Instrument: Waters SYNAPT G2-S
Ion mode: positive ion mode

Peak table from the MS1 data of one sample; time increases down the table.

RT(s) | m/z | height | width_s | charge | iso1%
34 | 144.992 | 6.6e3 | 17 | - | -
42 | 144.103 | 1.4e6 | 13 | 1 | 6
42 | 114.067 | 3.9e5 | 20 | - | -
42 | 182.058 | 3.9e4 | 17 | - | -
42 | 166.085 | 2.8e4 | 20 | - | -
42 | 118.087 | 2.7e4 | 17 | - | -
42 | 160.097 | 2.6e4 | 20 | - | -
46 | 156.077 | 6.9e3 | 17 | - | -
46 | 349.110 | 6.7e3 | 12 | - | -
46 | 100.076 | 4.8e3 | 17 | - | -
46 | 110.072 | 3.0e3 | 17 | - | -
46 | 114.056 | 2.9e3 | 12 | - | -
46 | 173.092 | 2.3e3 | 20 | - | -
46 | 277.091 | 2.3e3 | 12 | - | -
51 | 153.066 | 8.8e3 | 17 | - | -
51 | 150.078 | 4.3e3 | 13 | - | -
51 | 144.066 | 3.9e3 | 17 | - | -
51 | 169.061 | 2.7e3 | 13 | - | -
51 | 226.069 | 2.6e3 | 13 | - | -
51 | 125.071 | 2.4e3 | 29 | - | -
51 | 126.056 | 2.4e3 | 17 | - | -
54 | 215.017 | 1.4e5 | 17 | 1 | 6
54 | 167.057 | 5.3e4 | 15 | - | -
54 | 393.982 | 1.7e4 | 12 | 1 | 14
54 | 236.998 | 1.4e4 | 17 | - | -
54 | 423.008 | 1.2e4 | 12 | - | -
54 | 137.046 | 8.0e3 | 12 | - | -
54 | 142.087 | 7.3e3 | 17 | - | -
54 | 368.153 | 6.3e3 | 17 | - | -
54 | 252.972 | 6.1e3 | 17 | - | -
54 | 152.032 | 5.9e3 | 12 | - | -
54 | 415.965 | 5.4e3 | 12 | - | -
54 | 437.972 | 4.8e3 | 12 | - | -
54 | 130.050 | 3.9e3 | 20 | - | -
54 | 132.988 | 3.1e3 | 15 | - | -
54 | 347.977 | 2.8e3 | 12 | - | -
54 | 444.989 | 2.2e3 | 15 | - | -
59 | 166.073 | 3.8e4 | 15 | - | -
59 | 353.084 | 1.4e4 | 20 | 1 | 17
59 | 201.956 | 1.1e4 | 20 | 1 | 9
59 | 220.119 | 6.6e3 | 16 | - | -
59 | 110.036 | 6.1e3 | 15 | - | -
59 | 325.053 | 3.9e3 | 20 | - | -
59 | 137.060 | 3.9e3 | 23 | - | -
59 | 153.041 | 3.6e3 | 15 | - | -
59 | 149.046 | 2.9e3 | 15 | - | -
59 | 127.039 | 2.8e3 | 20 | - | -
59 | 404.997 | 2.7e3 | 15 | - | -
62 | 367.063 | 2.1e4 | 20 | 1 | 17
62 | 160.108 | 1.4e4 | 12 | - | -
62 | 235.119 | 9.5e3 | 16 | - | -
62 | 136.076 | 7.8e3 | 16 | - | -
62 | 262.128 | 6.4e3 | 20 | - | -
62 | 165.055 | 4.7e3 | 20 | - | -
62 | 199.022 | 4.6e3 | 23 | 1 | 9
62 | 182.081 | 4.6e3 | 25 | - | -
62 | 123.044 | 4.3e3 | 16 | - | -
62 | 119.050 | 3.8e3 | 16 | - | -
62 | 299.160 | 3.2e3 | 20 | - | -
62 | 146.082 | 3.2e3 | 16 | - | -
62 | 311.073 | 2.6e3 | 20 | - | -
62 | 215.139 | 2.3e3 | 20 | - | -
66 | 247.129 | 1.1e4 | 15 | - | -
66 | 344.059 | 9.5e3 | 15 | - | -
66 | 284.020 | 4.7e3 | 23 | - | -
66 | 110.061 | 4.5e3 | 20 | - | -
66 | 216.032 | 3.4e3 | 20 | - | -
66 | 262.038 | 3.3e3 | 23 | - | -
66 | 230.103 | 2.3e3 | 20 | - | -
71 | 241.155 | 1.9e4 | 32 | 1 | 12
71 | 199.108 | 4.7e3 | 20 | 1 | 10
71 | 273.976 | 3.4e3 | 16 | - | -
71 | 181.098 | 2.4e3 | 25 | - | -
71 | 112.051 | 2.2e3 | 37 | - | -
74 | 171.088 | 6.2e3 | 23 | - | -
74 | 169.097 | 5.6e3 | 16 | - | -
74 | 221.065 | 3.6e3 | 23 | - | -
74 | 150.056 | 2.9e3 | 28 | - | -
74 | 123.092 | 2.7e3 | 25 | - | -
74 | 341.048 | 2.5e3 | 16 | - | -
74 | 185.067 | 2.4e3 | 21 | - | -
74 | 149.023 | 2.3e3 | 36 | - | -
74 | 379.085 | 2.2e3 | 20 | - | -
79 | 174.124 | 4.1e4 | 21 | 1 | 8
79 | 326.087 | 9.9e3 | 16 | - | -
79 | 125.024 | 5.0e3 | 12 | - | -
79 | 144.066 | 2.9e3 | 25 | - | -
79 | 348.069 | 2.9e3 | 25 | - | -
79 | 136.932 | 2.4e3 | 48 | - | -
82 | 120.081 | 2.8e4 | 16 | 1 | 9
82 | 276.144 | 1.1e4 | 12 | - | -
82 | 136.040 | 9.0e3 | 16 | - | -
82 | 103.055 | 2.9e3 | 25 | - | -
82 | 360.068 | 2.2e3 | 13 | - | -
87 | 153.066 | 4.8e4 | 15 | 1 | 7
87 | 173.079 | 3.6e4 | 15 | - | -
87 | 154.050 | 2.1e4 | 15 | - | -
87 | 114.067 | 1.5e4 | 15 | - | -
87 | 186.056 | 6.3e3 | 20 | - | -
87 | 343.063 | 5.5e3 | 23 | 1 | 20
